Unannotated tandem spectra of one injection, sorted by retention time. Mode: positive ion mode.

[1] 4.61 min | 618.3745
{110.0703, 152}
{156.0780, 171}
{182.0936, 404}
{228.0997, 999}
{393.9731, 174}
{413.9793, 110}
{415.9734, 129}
{455.9926, 186}
{475.9910, 210}
{477.9919, 381}
{540.0078, 686}
{558.0187, 254}
{600.3635, 154}
{618.3766, 288}

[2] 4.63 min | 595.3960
{113.0689, 323}
{141.0658, 518}
{159.0773, 999}
{205.1216, 995}
{220.0602, 952}
{221.0618, 343}
{241.1196, 347}
{319.2440, 443}
{337.2586, 938}
{339.2646, 314}
{495.3149, 352}
{513.3349, 604}
{538.3141, 495}
{541.3646, 390}

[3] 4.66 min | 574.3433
{110.0713, 74}
{135.1157, 69}
{152.0714, 160}
{156.0784, 358}
{165.0554, 74}
{181.0572, 141}
{182.0824, 226}
{198.0779, 312}
{200.0691, 277}
{339.2702, 145}
{536.3389, 170}
{554.3635, 85}
{555.3428, 85}
{572.3685, 999}

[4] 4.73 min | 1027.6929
{129.0661, 62}
{147.0774, 67}
{339.2711, 63}
{471.3239, 103}
{485.3392, 440}
{486.3417, 141}
{489.3340, 174}
{490.3367, 53}
{503.3494, 999}
{504.3520, 317}
{505.3554, 51}
{507.3441, 54}
{521.3594, 225}
{522.3628, 72}

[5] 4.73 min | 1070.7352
{471.3613, 121}
{472.3616, 36}
{497.3394, 509}
{498.3421, 165}
{503.3498, 43}
{514.3661, 107}
{515.3512, 217}
{516.3550, 63}
{532.3757, 853}
{533.3792, 278}
{534.3813, 56}
{550.3857, 999}
{551.3890, 350}
{552.3914, 66}

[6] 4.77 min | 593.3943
{158.0931, 60}
{159.1254, 55}
{175.0982, 71}
{175.1207, 204}
{219.1131, 911}
{339.2703, 195}
{498.2834, 78}
{531.3973, 183}
{532.3950, 90}
{551.3431, 122}
{559.2998, 218}
{577.3212, 68}
{591.4147, 998}
{593.3859, 999}

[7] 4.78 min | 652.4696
{120.0797, 85}
{129.0708, 67}
{130.0536, 39}
{133.0624, 57}
{147.0775, 52}
{485.3430, 59}
{562.2800, 43}
{563.2678, 41}
{565.3157, 62}
{594.3453, 87}
{595.3460, 107}
{609.4814, 38}
{616.3203, 76}
{652.4670, 999}

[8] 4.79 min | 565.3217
{116.0699, 47}
{130.0550, 35}
{130.0826, 39}
{188.0340, 60}
{480.3073, 36}
{498.3214, 69}
{499.3235, 58}
{544.3048, 125}
{545.3124, 63}
{560.3180, 38}
{562.3206, 546}
{563.3192, 239}
{563.4009, 37}
{565.3246, 999}

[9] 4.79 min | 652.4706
{84.0449, 67}
{116.0739, 50}
{130.0499, 44}
{200.1747, 54}
{263.1377, 44}
{529.3348, 46}
{551.3288, 87}
{587.3291, 54}
{594.3322, 82}
{595.3505, 63}
{616.3254, 187}
{617.2536, 63}
{628.3218, 92}
{652.4695, 999}

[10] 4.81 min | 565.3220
{173.0960, 42}
{198.0748, 42}
{271.2085, 40}
{322.2607, 38}
{470.3299, 58}
{487.4045, 38}
{498.3175, 51}
{499.3311, 42}
{511.3663, 57}
{548.3130, 48}
{562.3187, 215}
{563.3190, 201}
{563.4088, 52}
{565.3225, 999}

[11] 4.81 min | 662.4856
{128.0743, 118}
{129.0994, 72}
{138.0409, 80}
{152.0716, 118}
{323.0531, 78}
{454.3431, 116}
{492.3352, 80}
{549.4036, 380}
{551.3116, 188}
{565.3212, 249}
{566.3265, 141}
{594.3454, 84}
{603.2639, 100}
{662.4863, 999}

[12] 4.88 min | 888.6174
{106.0492, 96}
{188.0935, 25}
{321.2607, 23}
{339.2706, 105}
{340.2712, 45}
{444.3129, 999}
{445.3170, 296}
{446.3175, 60}
{462.3228, 409}
{463.3265, 145}
{464.3268, 30}
{480.3300, 26}

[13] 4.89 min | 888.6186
{106.0492, 96}
{201.1662, 21}
{321.2599, 44}
{339.2713, 114}
{340.2717, 29}
{444.3124, 999}
{445.3156, 288}
{446.3226, 32}
{462.3221, 422}
{463.3283, 123}
{464.3300, 22}
{480.3360, 26}

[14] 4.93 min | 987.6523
{134.0465, 116}
{321.2620, 43}
{339.2712, 113}
{340.2740, 61}
{444.3136, 623}
{445.3151, 200}
{462.3215, 365}
{463.3236, 126}
{472.3065, 999}
{473.3100, 307}
{474.3100, 55}
{490.3180, 480}
{491.3210, 145}
{508.3292, 50}

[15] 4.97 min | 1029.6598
{148.0618, 62}
{339.2710, 96}
{472.3059, 395}
{473.3106, 132}
{486.3233, 999}
{487.3269, 307}
{488.3272, 57}
{490.3166, 166}
{491.3195, 55}
{504.3326, 735}
{505.3359, 251}
{506.3374, 59}
{522.3438, 86}
{545.3271, 30}

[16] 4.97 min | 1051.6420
{486.3246, 39}
{487.3272, 23}
{504.3374, 22}
{505.3336, 21}
{528.3281, 29}
{529.3275, 22}
{530.3104, 400}
{531.3150, 110}
{544.3248, 999}
{545.3284, 273}
{546.3304, 62}

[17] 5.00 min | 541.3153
{148.0614, 157}
{152.0322, 88}
{170.0440, 618}
{182.0814, 63}
{339.2710, 172}
{415.2831, 63}
{449.2609, 81}
{486.3217, 454}
{487.3236, 122}
{504.3324, 101}
{524.2787, 136}
{526.3158, 999}
{527.3226, 154}
{538.3093, 91}

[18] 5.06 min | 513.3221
{120.0654, 200}
{142.0480, 758}
{339.2703, 193}
{452.2510, 164}
{454.3300, 975}
{455.3326, 143}
{458.3271, 484}
{470.2588, 265}
{471.2615, 154}
{472.3417, 138}
{488.2698, 411}
{498.3191, 999}
{499.3214, 179}
{506.2837, 169}

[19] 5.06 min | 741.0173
{120.0654, 119}
{215.1822, 20}
{321.2615, 36}
{339.2700, 117}
{340.2737, 28}
{458.3279, 999}
{459.3316, 325}
{460.3351, 48}
{476.3378, 623}
{477.3411, 200}
{478.3428, 44}
{494.3471, 43}

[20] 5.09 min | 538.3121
{104.0526, 47}
{136.0755, 218}
{150.0609, 54}
{165.0553, 150}
{182.0824, 181}
{201.1624, 40}
{213.1647, 45}
{476.2762, 245}
{477.2791, 77}
{486.3054, 58}
{494.2872, 222}
{495.2889, 60}
{520.3424, 43}
{538.3137, 999}

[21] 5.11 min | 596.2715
{84.0788, 98}
{129.1025, 77}
{147.1157, 85}
{188.0714, 94}
{321.2570, 118}
{339.2726, 64}
{476.2809, 67}
{485.3711, 140}
{494.2916, 62}
{538.3131, 999}
{539.3148, 320}
{540.3118, 68}
{562.3521, 74}
{596.2667, 121}

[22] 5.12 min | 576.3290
{121.1020, 146}
{159.0804, 319}
{160.1263, 127}
{178.1318, 125}
{201.1682, 225}
{204.0656, 414}
{205.1199, 266}
{321.2602, 266}
{339.2708, 240}
{488.2640, 237}
{497.3373, 544}
{506.2846, 458}
{541.3587, 129}
{576.3326, 999}

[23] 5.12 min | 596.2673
{159.0927, 115}
{188.0706, 198}
{189.1603, 67}
{205.0966, 168}
{428.3201, 75}
{485.3645, 91}
{489.2667, 73}
{538.2539, 68}
{538.3106, 999}
{539.3174, 333}
{562.3469, 134}
{563.3608, 141}
{580.3654, 80}
{594.3440, 65}

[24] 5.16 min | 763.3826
{237.0180, 89}
{321.2631, 308}
{339.2747, 291}
{343.0967, 567}
{389.1066, 999}
{390.1137, 120}
{391.0981, 90}
{511.3497, 149}
{681.3408, 112}
{727.3565, 302}
{728.3642, 176}
{745.3772, 101}
{746.3831, 219}
{763.3715, 89}

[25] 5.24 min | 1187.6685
{594.3427, 119}
{595.3398, 63}
{596.3575, 23}
{612.3972, 22}
{613.3923, 55}
{616.3231, 999}
{617.3255, 313}
{618.3400, 58}
{1183.6658, 23}
{1187.6544, 49}

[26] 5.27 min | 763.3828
{201.1659, 125}
{215.1825, 178}
{237.0255, 112}
{254.0520, 244}
{321.2626, 241}
{339.2712, 542}
{340.2720, 126}
{343.0986, 597}
{389.1024, 999}
{390.1049, 116}
{391.1077, 88}
{727.3633, 350}
{728.3688, 147}
{745.3635, 141}

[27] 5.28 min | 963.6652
{152.0709, 35}
{198.0792, 248}
{280.1160, 28}
{339.2686, 115}
{340.2739, 54}
{534.3150, 44}
{535.3273, 26}
{536.3373, 999}
{537.3416, 352}
{538.3433, 60}
{554.3478, 348}
{555.3466, 119}
{572.3574, 27}
{578.3474, 57}

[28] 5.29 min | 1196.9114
{414.3000, 999}
{415.3030, 238}
{416.3053, 24}
{432.3116, 101}
{433.3105, 25}
{806.6127, 20}

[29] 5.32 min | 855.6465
{90.0519, 65}
{172.1013, 52}
{294.2217, 44}
{339.2706, 126}
{428.3169, 999}
{429.3192, 315}
{430.3253, 67}
{446.3291, 230}
{447.3279, 59}
{448.3366, 40}
{465.2200, 50}
{466.3430, 43}
{508.2889, 43}
{594.3369, 38}

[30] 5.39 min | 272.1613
{81.0668, 546}
{105.0670, 337}
{116.0029, 295}
{121.1007, 273}
{128.0013, 807}
{149.1339, 401}
{164.0242, 653}
{182.0354, 897}
{189.1639, 512}
{215.1311, 542}
{215.1827, 299}
{218.1243, 269}
{224.1338, 999}
{261.1536, 401}

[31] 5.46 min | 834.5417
{136.0769, 31}
{165.0560, 23}
{182.0831, 211}
{264.1240, 23}
{321.2623, 33}
{339.2710, 91}
{340.2743, 30}
{520.3439, 999}
{521.3472, 358}
{522.3496, 70}
{538.3535, 502}
{539.3583, 192}
{540.3580, 38}
{556.3660, 27}

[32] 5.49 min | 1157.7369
{543.3808, 43}
{561.3894, 81}
{578.3464, 32}
{584.3704, 152}
{585.3719, 48}
{600.3302, 27}
{601.3827, 401}
{602.3807, 999}
{603.3843, 336}
{604.3871, 79}

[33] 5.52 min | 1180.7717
{584.3689, 114}
{585.3709, 46}
{601.3821, 563}
{602.3806, 999}
{603.3830, 323}
{604.3864, 61}
{623.3617, 29}
{624.3607, 70}

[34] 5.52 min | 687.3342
{192.0348, 193}
{201.1660, 122}
{215.1800, 119}
{267.0132, 120}
{267.0496, 150}
{313.0543, 999}
{314.0580, 128}
{315.0532, 109}
{321.2595, 324}
{339.2703, 597}
{340.2745, 157}
{458.2743, 194}
{651.3116, 367}
{652.3160, 153}

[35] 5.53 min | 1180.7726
{584.3705, 81}
{585.3729, 29}
{601.3827, 946}
{602.3820, 999}
{603.3848, 305}
{604.3846, 58}
{623.3655, 30}
{624.3652, 53}

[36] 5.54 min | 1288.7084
{584.3688, 75}
{585.3707, 36}
{601.3823, 295}
{602.3807, 999}
{603.3820, 346}
{604.3853, 94}
{709.3154, 539}
{710.3182, 200}
{711.3151, 91}
{712.3192, 21}
{731.2925, 24}

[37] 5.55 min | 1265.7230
{497.3381, 184}
{543.3801, 267}
{544.3860, 99}
{561.3908, 999}
{562.3929, 377}
{579.4005, 304}
{580.4036, 110}
{651.3116, 277}
{652.3172, 91}
{669.3237, 399}
{670.3273, 131}
{709.3163, 659}
{710.3186, 293}
{711.3182, 134}

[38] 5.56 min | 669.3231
{161.1336, 147}
{175.1509, 137}
{192.0347, 356}
{201.1708, 145}
{215.1801, 178}
{267.0142, 194}
{267.0486, 225}
{313.0540, 999}
{314.0587, 156}
{321.2609, 243}
{339.2696, 579}
{340.2740, 194}
{458.2727, 235}
{651.3083, 143}

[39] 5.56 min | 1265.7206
{497.3414, 136}
{498.3362, 68}
{543.3802, 264}
{544.3795, 97}
{561.3909, 743}
{562.3950, 226}
{579.4013, 153}
{651.3170, 246}
{652.3145, 84}
{669.3245, 334}
{670.3278, 166}
{709.3152, 999}
{710.3190, 449}
{711.3195, 155}

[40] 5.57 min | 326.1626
{81.0664, 313}
{92.0133, 437}
{95.0852, 306}
{105.0685, 250}
{122.0270, 306}
{133.1024, 245}
{147.1171, 470}
{159.1187, 369}
{161.1335, 514}
{164.0010, 754}
{175.1493, 468}
{177.1284, 349}
{191.1433, 255}
{192.0329, 999}

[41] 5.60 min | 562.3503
{147.0784, 43}
{175.0441, 36}
{183.0837, 37}
{187.1071, 41}
{188.0695, 118}
{189.1224, 33}
{201.1677, 53}
{203.1830, 34}
{205.1184, 62}
{321.2560, 56}
{339.2724, 87}
{485.3393, 45}
{497.3395, 52}
{562.3494, 999}

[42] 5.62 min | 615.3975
{155.0156, 19}
{194.0840, 25}
{215.1518, 14}
{224.1197, 13}
{240.0903, 28}
{418.2617, 13}
{429.2603, 19}
{470.9747, 14}
{497.3695, 122}
{498.3784, 37}
{569.3479, 17}
{597.3953, 22}
{598.4114, 13}
{615.3995, 999}

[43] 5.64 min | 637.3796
{87.9760, 84}
{102.0522, 30}
{176.0283, 37}
{339.2780, 47}
{486.3261, 31}
{537.3643, 35}
{540.2759, 52}
{563.3442, 37}
{591.3414, 359}
{592.3451, 179}
{594.3099, 30}
{600.3358, 66}
{601.3331, 38}
{637.3813, 999}

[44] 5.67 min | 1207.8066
{615.3985, 999}
{616.3996, 327}
{617.4031, 108}
{637.3762, 32}

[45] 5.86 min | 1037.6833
{512.3358, 271}
{513.3398, 93}
{514.3516, 802}
{515.3550, 239}
{516.3588, 49}
{546.3228, 999}
{547.3256, 304}
{548.3241, 96}

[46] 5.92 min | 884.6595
{118.0865, 119}
{200.1292, 28}
{215.1817, 26}
{321.2610, 24}
{339.2695, 78}
{340.2741, 24}
{454.3329, 40}
{455.3387, 23}
{456.3484, 999}
{457.3516, 297}
{458.3541, 50}
{472.3440, 29}
{474.3581, 340}
{475.3607, 119}

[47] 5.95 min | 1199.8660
{415.2839, 999}
{416.2873, 260}
{417.2903, 41}
{433.2944, 252}
{434.2980, 65}
{611.4288, 24}
{807.5732, 61}
{808.5764, 35}

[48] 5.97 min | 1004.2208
{357.2813, 130}
{358.2861, 29}
{415.2842, 999}
{416.2874, 290}
{417.2919, 47}
{433.2946, 267}
{434.2970, 70}
{611.4278, 142}
{611.9295, 90}
{612.4308, 39}
{805.5306, 20}
{807.5703, 72}
{808.5759, 39}

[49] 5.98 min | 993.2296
{357.2812, 999}
{358.2839, 240}
{359.2879, 35}
{375.2914, 175}
{376.2940, 55}
{393.3022, 29}
{415.2834, 821}
{416.2879, 207}
{417.2931, 32}
{433.2941, 231}
{434.2958, 55}
{785.5907, 50}
{807.5743, 92}
{808.5756, 51}

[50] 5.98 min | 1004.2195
{357.2815, 125}
{358.2851, 39}
{415.2841, 999}
{416.2871, 269}
{417.2907, 40}
{433.2946, 252}
{434.2972, 72}
{611.4282, 117}
{611.9297, 103}
{612.4307, 44}
{807.5732, 73}
{808.5756, 34}

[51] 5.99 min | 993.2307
{357.2815, 999}
{358.2845, 254}
{359.2869, 30}
{375.2921, 195}
{376.2976, 51}
{393.2993, 33}
{415.2844, 835}
{416.2872, 248}
{417.2904, 53}
{433.2945, 244}
{434.2986, 80}
{785.5891, 38}
{807.5742, 101}
{808.5740, 56}

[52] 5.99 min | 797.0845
{215.1835, 21}
{339.2692, 26}
{357.2817, 999}
{358.2839, 273}
{359.2840, 53}
{375.2927, 68}
{376.2947, 41}
{397.2790, 41}
{415.2848, 887}
{416.2873, 174}
{417.2884, 46}
{433.2945, 239}
{434.2946, 62}

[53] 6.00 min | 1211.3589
{415.2836, 426}
{416.2877, 126}
{433.2940, 153}
{622.4194, 999}
{622.9218, 692}
{623.4218, 403}
{623.9271, 91}
{815.5478, 44}
{818.5639, 240}
{819.0667, 219}
{819.5676, 95}
{820.0724, 55}
{829.5530, 216}
{830.5554, 114}

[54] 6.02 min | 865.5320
{80.9462, 299}
{82.9435, 150}
{321.2659, 42}
{357.2823, 110}
{415.2813, 404}
{416.2868, 89}
{433.2949, 85}
{460.3427, 57}
{473.2418, 999}
{474.2440, 264}
{474.2914, 59}
{475.2374, 311}
{476.2459, 100}
{536.3367, 59}

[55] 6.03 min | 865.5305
{80.9455, 745}
{82.9429, 319}
{238.9718, 48}
{415.2821, 264}
{416.2864, 95}
{440.2543, 43}
{454.3360, 67}
{473.2415, 999}
{474.2475, 221}
{475.2387, 388}
{476.2395, 46}
{536.3380, 95}
{546.3270, 45}
{862.6576, 41}

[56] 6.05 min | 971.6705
{159.0922, 32}
{188.0724, 106}
{205.0992, 340}
{206.1027, 31}
{321.2632, 46}
{339.2715, 145}
{340.2736, 37}
{543.3591, 999}
{544.3621, 359}
{545.3650, 78}
{561.3693, 622}
{562.3703, 211}
{563.3766, 53}
{579.3787, 36}

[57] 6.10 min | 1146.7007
{188.0727, 44}
{194.0492, 64}
{205.0994, 205}
{339.2701, 112}
{532.3084, 286}
{533.3125, 88}
{543.3588, 999}
{544.3607, 362}
{545.3659, 89}
{550.3185, 141}
{551.3230, 47}
{561.3687, 690}
{562.3713, 240}
{563.3741, 50}

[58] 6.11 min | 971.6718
{188.0719, 109}
{201.1673, 26}
{205.0985, 380}
{206.1023, 53}
{287.1410, 28}
{321.2589, 43}
{339.2689, 136}
{543.3583, 999}
{544.3625, 366}
{545.3638, 75}
{561.3688, 580}
{562.3714, 234}
{563.3773, 53}
{579.3758, 35}

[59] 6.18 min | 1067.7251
{528.3672, 871}
{529.3702, 262}
{530.3735, 48}
{562.3511, 999}
{563.3547, 341}
{564.3586, 72}

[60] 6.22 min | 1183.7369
{224.0929, 49}
{270.1023, 42}
{339.2706, 158}
{458.2142, 38}
{504.3503, 109}
{505.3494, 50}
{522.3589, 37}
{562.3170, 97}
{563.3198, 38}
{608.3578, 999}
{609.3613, 362}
{610.3653, 95}
{626.3700, 222}
{627.3675, 96}

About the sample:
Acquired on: maXis
Run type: standard
Method: maXis Q-ToF LC-MS/MS
Material: synthetic conjugated bile acid mixture (bile acids CA, CDCA, DCA, HDCA, UDCA, muricholic acids with amino acids)
Study: Synthetic Conjugated Bile Acid Mixtures qtof
Tags: bile acids, synthesis, standards
Repository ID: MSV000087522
